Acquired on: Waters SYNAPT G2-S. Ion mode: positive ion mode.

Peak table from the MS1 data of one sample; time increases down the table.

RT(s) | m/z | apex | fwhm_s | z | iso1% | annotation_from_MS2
167 | 133.065 | 8.8e3 | 20 | - | - |
167 | 330.226 | 6.3e3 | 20 | - | - |
167 | 105.070 | 6.1e3 | 17 | - | - |
167 | 179.070 | 4.9e3 | 17 | - | - |
167 | 161.059 | 2.9e3 | 17 | - | - |
172 | 226.968 | 1.9e4 | 12 | - | - |
172 | 230.078 | 1.9e4 | 28 | - | - |
172 | 163.007 | 5.1e3 | 12 | - | - |
172 | 239.125 | 3.7e3 | 28 | - | - |
172 | 109.065 | 3.4e3 | 28 | - | - |
172 | 209.080 | 2.7e3 | 20 | - | - |
176 | 193.086 | 3.3e3 | 17 | - | - |
176 | 329.212 | 2.7e3 | 17 | - | - |
176 | 480.186 | 1.5e3 | 20 | - | - |
179 | 279.131 | 4.7e5 | 15 | - | - |
179 | 257.150 | 3.9e5 | 15 | - | - | C12H21N2O4+
179 | 240.123 | 4.6e4 | 32 | - | - |
179 | 344.206 | 4.3e4 | 15 | - | - |
179 | 130.050 | 3.6e4 | 15 | - | - |
179 | 272.185 | 2.0e4 | 20 | - | - |
179 | 129.066 | 1.5e4 | 15 | - | - |
179 | 262.105 | 8.8e3 | 28 | - | - |
179 | 427.193 | 7.7e3 | 15 | - | - |
179 | 221.078 | 7.1e3 | 28 | - | - |
179 | 111.081 | 6.9e3 | 28 | - | - |
179 | 397.109 | 6.9e3 | 15 | - | - |
179 | 281.136 | 6.7e3 | 24 | - | - |
179 | 239.139 | 4.8e3 | 32 | - | - |
179 | 194.118 | 2.3e3 | 20 | - | - |
179 | 307.115 | 2.1e3 | 24 | - | - |
184 | 239.089 | 4.5e4 | 20 | - | - |
184 | 361.146 | 2.0e4 | 13 | - | - |
184 | 399.125 | 1.2e4 | 16 | 1 | 22 |
184 | 369.151 | 7.2e3 | 16 | - | - |
184 | 223.094 | 4.8e3 | 20 | - | - |
184 | 359.130 | 3.8e3 | 16 | - | - |
184 | 343.134 | 2.8e3 | 28 | - | - |
184 | 135.081 | 2.5e3 | 16 | - | - |
188 | 375.125 | 3.6e4 | 13 | - | - |
188 | 151.076 | 3.9e3 | 16 | - | - |
188 | 265.104 | 3.3e3 | 16 | - | - |
188 | 469.166 | 1.7e3 | 20 | - | - |
188 | 253.142 | 1.7e3 | 16 | - | - |
188 | 388.232 | 1.6e3 | 25 | - | - |
192 | 345.151 | 7.1e4 | 25 | - | - |
192 | 312.216 | 2.3e4 | 16 | 1 | 19 |
192 | 433.235 | 2.1e4 | 12 | - | - |
192 | 123.081 | 2.4e3 | 21 | - | - |
192 | 172.976 | 2.0e3 | 23 | - | - |
192 | 191.106 | 1.8e3 | 16 | - | - |
196 | 291.131 | 1.6e4 | 13 | - | - |
196 | 279.131 | 1.0e4 | 15 | - | - |
196 | 269.149 | 8.1e3 | 16 | - | - |
196 | 107.049 | 3.9e3 | 28 | - | - |
196 | 427.156 | 3.3e3 | 20 | - | - |
196 | 252.122 | 1.6e3 | 33 | - | - |
200 | 330.226 | 6.0e3 | 20 | - | - |
200 | 387.161 | 3.0e3 | 25 | - | - |
200 | 130.066 | 2.9e3 | 16 | - | - |
200 | 247.132 | 2.1e3 | 40 | - | - |
200 | 399.164 | 2.0e3 | 32 | - | - |
200 | 421.146 | 1.9e3 | 40 | - | - |
200 | 501.170 | 1.7e3 | 28 | - | - |
200 | 253.103 | 1.6e3 | 23 | - | - |
204 | 287.146 | 9.0e3 | 16 | 1 | 9 |
204 | 285.188 | 4.5e3 | 25 | - | - |
204 | 199.022 | 3.0e3 | 16 | - | - |
204 | 273.167 | 2.0e3 | 20 | - | - |
204 | 209.115 | 2.0e3 | 40 | - | - |
204 | 229.141 | 1.9e3 | 33 | - | - |
207 | 462.231 | 9.4e3 | 23 | 1 | 20 |
207 | 385.145 | 5.7e3 | 15 | 1 | 24 |
207 | 165.091 | 2.7e3 | 25 | - | - |
207 | 203.069 | 1.9e3 | 23 | - | - |
212 | 221.078 | 5.0e4 | 16 | - | - |
212 | 181.086 | 3.5e4 | 15 | - | - |
212 | 346.221 | 2.3e4 | 16 | 1 | 21 |
212 | 135.081 | 2.1e4 | 16 | - | - |
212 | 411.197 | 1.7e4 | 13 | - | - |
212 | 163.075 | 7.7e3 | 20 | - | - |
212 | 177.164 | 4.4e3 | 13 | - | - |
212 | 117.070 | 3.6e3 | 20 | - | - |
212 | 140.068 | 2.3e3 | 124 | - | - |
212 | 107.086 | 2.0e3 | 16 | - | - |
212 | 125.096 | 1.8e3 | 20 | - | - |
212 | 371.166 | 1.5e3 | 25 | - | - |
212 | 235.167 | 1.5e3 | 36 | - | - |
216 | 225.110 | 4.1e3 | 41 | - | - |
216 | 281.146 | 3.1e3 | 20 | - | - |
220 | 170.060 | 2.5e5 | 13 | - | - |
220 | 115.054 | 9.4e3 | 16 | - | - |
220 | 151.040 | 3.2e3 | 23 | - | - |
220 | 405.115 | 2.4e3 | 20 | - | - |
224 | 471.218 | 4.4e3 | 28 | - | - |
224 | 255.120 | 1.8e3 | 20 | - | - |
224 | 316.211 | 1.6e3 | 16 | - | - |
229 | 483.145 | 3.7e4 | 15 | 1 | 23 |
229 | 267.121 | 1.5e4 | 15 | 1 | 15 |
229 | 302.195 | 8.6e3 | 20 | 1 | 20 |
229 | 130.065 | 6.9e3 | 23 | - | - |
229 | 207.101 | 6.8e3 | 23 | - | - |
229 | 307.114 | 5.5e3 | 31 | - | - |
229 | 497.125 | 3.8e3 | 25 | - | - |
229 | 249.111 | 3.5e3 | 23 | - | - |
229 | 189.091 | 2.2e3 | 31 | - | - |
229 | 231.101 | 2.0e3 | 15 | - | - |
229 | 221.117 | 1.6e3 | 12 | - | - |
232 | 481.130 | 1.1e4 | 12 | 1 | 22 |
232 | 383.129 | 6.6e3 | 20 | - | - |
232 | 161.059 | 4.6e3 | 15 | - | - |
232 | 165.055 | 4.6e3 | 12 | - | - |
232 | 223.096 | 3.2e3 | 16 | - | - |
232 | 387.161 | 1.6e3 | 20 | - | - |
235 | 131.049 | 2.1e4 | 12 | - | - |
235 | 241.068 | 1.8e4 | 12 | - | - |
235 | 425.142 | 5.4e3 | 16 | - | - |
235 | 233.116 | 2.3e3 | 15 | - | - |
235 | 407.131 | 2.2e3 | 20 | - | - |
240 | 185.115 | 9.4e3 | 16 | - | - |
240 | 328.211 | 2.3e3 | 16 | - | - |
244 | 409.144 | 3.2e3 | 23 | - | - |
244 | 311.145 | 2.6e3 | 23 | - | - |
252 | 358.221 | 5.4e3 | 16 | - | - |
252 | 161.060 | 5.3e3 | 16 | - | - | C10H9O2+
252 | 233.076 | 5.0e3 | 13 | - | - |
252 | 265.104 | 4.6e3 | 16 | 1 | 16 |
252 | 139.007 | 3.2e3 | 16 | - | - |
252 | 135.117 | 2.3e3 | 20 | - | - |
252 | 133.065 | 2.1e3 | 16 | - | - |
252 | 399.161 | 1.6e3 | 16 | - | - |
256 | 197.080 | 3.8e3 | 16 | - | - |
256 | 423.124 | 1.7e3 | 15 | - | - |
263 | 130.065 | 4.8e4 | 20 | - | - |
263 | 409.144 | 2.9e3 | 20 | - | - |
268 | 293.146 | 3.5e5 | 16 | 1 | 13 |
268 | 271.165 | 1.7e5 | 16 | - | - |
268 | 369.150 | 7.9e4 | 13 | 1 | 16 |
268 | 130.050 | 3.4e4 | 16 | 1 | 7 |
268 | 254.138 | 2.1e4 | 16 | - | - |
268 | 315.128 | 1.8e4 | 20 | - | - |
268 | 129.066 | 1.6e4 | 16 | - | - |
268 | 147.077 | 1.6e4 | 16 | - | - |
268 | 125.096 | 1.3e4 | 20 | - | - |
268 | 409.182 | 6.9e3 | 16 | - | - |
268 | 311.147 | 6.4e3 | 13 | - | - |
268 | 253.154 | 5.2e3 | 20 | - | - |
268 | 170.060 | 5.1e3 | 20 | - | - |
268 | 328.211 | 4.9e3 | 16 | - | - |
268 | 280.086 | 4.8e3 | 16 | - | - |
268 | 185.023 | 4.5e3 | 23 | - | - |
268 | 265.121 | 4.4e3 | 31 | - | - |
268 | 391.133 | 4.4e3 | 16 | - | - |
268 | 135.117 | 2.5e3 | 16 | - | - |
268 | 184.056 | 2.3e3 | 20 | - | - |
268 | 399.161 | 2.3e3 | 16 | - | - |
268 | 265.142 | 1.9e3 | 28 | - | - |
268 | 107.086 | 1.8e3 | 20 | - | - |
272 | 221.076 | 2.3e5 | 23 | 1 | 8 |
272 | 413.144 | 2.2e4 | 21 | - | - |
272 | 407.132 | 2.1e4 | 16 | - | - |
272 | 429.171 | 8.2e3 | 23 | - | - |
276 | 233.153 | 3.5e3 | 20 | - | - |
280 | 190.933 | 2.1e3 | 176 | - | - |
285 | 286.200 | 2.2e3 | 23 | - | - |
288 | 229.141 | 2.1e3 | 16 | - | - |
291 | 328.211 | 3.5e3 | 15 | - | - |
291 | 165.089 | 3.1e3 | 15 | - | - |
296 | 121.065 | 3.6e3 | 12 | - | - |
296 | 411.162 | 2.6e3 | 20 | - | - |
296 | 125.987 | 1.7e3 | 161 | - | - |
300 | 330.227 | 1.3e4 | 12 | - | - |
300 | 137.988 | 3.7e3 | 237 | - | - |
304 | 267.120 | 2.9e4 | 13 | 1 | 14 |
304 | 209.117 | 3.7e3 | 13 | - | - |
304 | 283.085 | 2.6e3 | 28 | - | - |
304 | 289.102 | 1.9e3 | 16 | - | - |
304 | 452.190 | 1.8e3 | 23 | - | - |
304 | 180.102 | 1.6e3 | 16 | - | - |
304 | 191.106 | 1.5e3 | 16 | - | - |
308 | 303.085 | 2.9e3 | 24 | - | - |
312 | 195.912 | 4.1e3 | 156 | 1 | 11 |
312 | 385.145 | 1.6e3 | 20 | - | - |
316 | 268.910 | 1.9e3 | 79 | - | - |
324 | 286.201 | 3.9e5 | 16 | 1 | 14 |
324 | 227.127 | 1.4e4 | 33 | - | - |
324 | 407.162 | 2.7e3 | 20 | - | - |
324 | 249.109 | 2.0e3 | 16 | - | - |
327 | 223.093 | 2.3e3 | 28 | - | - |
332 | 151.075 | 4.7e3 | 16 | - | - |
335 | 299.127 | 7.3e3 | 13 | - | - |
335 | 133.065 | 3.0e3 | 16 | - | - |
335 | 180.101 | 2.9e3 | 16 | - | - |
335 | 137.096 | 2.9e3 | 25 | - | - |
335 | 455.176 | 1.7e3 | 20 | - | - |
335 | 305.185 | 1.5e3 | 31 | - | - |
340 | 328.211 | 8.7e3 | 20 | 1 | 26 |
340 | 409.145 | 3.9e3 | 15 | 1 | 21 |
340 | 411.161 | 3.8e3 | 52 | 1 | 16 |
340 | 163.076 | 1.9e3 | 28 | - | - |
340 | 407.130 | 1.6e3 | 16 | - | - |
